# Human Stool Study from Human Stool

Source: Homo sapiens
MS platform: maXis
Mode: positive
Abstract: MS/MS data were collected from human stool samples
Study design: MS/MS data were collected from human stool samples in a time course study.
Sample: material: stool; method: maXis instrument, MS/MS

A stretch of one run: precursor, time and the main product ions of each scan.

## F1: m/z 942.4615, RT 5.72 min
130.064 33
159.093 64
242.150 56
243.133 35
256.144 51
260.162 43
284.139 100
301.164 23
315.143 35
412.196 99
543.288 76
544.296 35
807.396 43
808.396 31

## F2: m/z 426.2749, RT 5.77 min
122.098 12
127.096 5
150.092 12
178.085 7
180.102 5
272.155 8
286.168 5
300.182 9
301.191 100
301.287 5
302.194 33
303.179 8
424.276 5
426.274 56

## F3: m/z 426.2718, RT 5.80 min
95.052 9
120.083 11
121.065 10
125.063 12
136.075 12
137.057 10
180.100 15
272.159 12
285.123 10
300.185 15
301.191 100
302.194 9
303.190 10
426.271 44

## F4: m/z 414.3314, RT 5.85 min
130.065 8
168.101 10
180.101 5
205.097 5
232.099 6
251.105 6
254.065 6
271.135 6
290.137 6
292.116 8
313.210 6
343.169 8
351.086 6
414.332 100

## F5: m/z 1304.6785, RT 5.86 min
120.076 25
195.110 41
302.147 31
438.231 83
439.236 29
535.278 61
614.316 37
632.329 37
633.336 39
703.343 33
729.387 100
730.390 50
850.448 29
1209.598 28

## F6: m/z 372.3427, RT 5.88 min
100.078 3
143.082 3
160.990 3
161.094 4
180.101 3
184.203 5
202.212 9
216.192 13
255.144 3
271.081 3
293.130 3
295.064 4
355.262 3
372.343 100

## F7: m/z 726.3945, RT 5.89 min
150.055 19
169.134 21
197.125 21
199.104 27
227.097 100
245.125 18
296.193 43
326.171 18
395.260 27
455.263 17
472.285 28
475.220 31
583.308 37
726.404 18

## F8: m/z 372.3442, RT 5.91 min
115.960 10
153.090 12
158.098 11
160.044 11
161.134 14
167.100 10
173.121 10
180.095 15
181.104 10
187.107 11
202.206 23
211.123 12
244.115 11
372.345 100

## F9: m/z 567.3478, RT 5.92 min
120.078 22
299.173 21
300.184 34
315.167 51
422.239 48
423.244 23
424.250 100
425.258 40
441.253 31
485.084 21
547.327 21
548.310 21
549.335 34
565.359 34

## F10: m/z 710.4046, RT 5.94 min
120.087 21
130.048 18
150.088 23
180.099 24
183.144 21
263.108 20
263.136 19
275.174 50
468.246 22
471.272 22
567.318 24
585.304 19
595.346 18
710.399 100

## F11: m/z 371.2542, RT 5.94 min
133.104 89
145.098 92
156.918 73
169.100 90
175.142 83
202.217 100
211.087 71
216.189 80
221.059 73
238.118 71
246.104 71
290.137 88
316.058 74
356.147 70

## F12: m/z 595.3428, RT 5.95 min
164.070 9
166.083 14
180.100 9
289.150 8
299.174 10
303.165 9
344.170 9
345.178 58
346.181 15
428.251 11
468.253 9
470.261 100
471.268 29
595.342 59
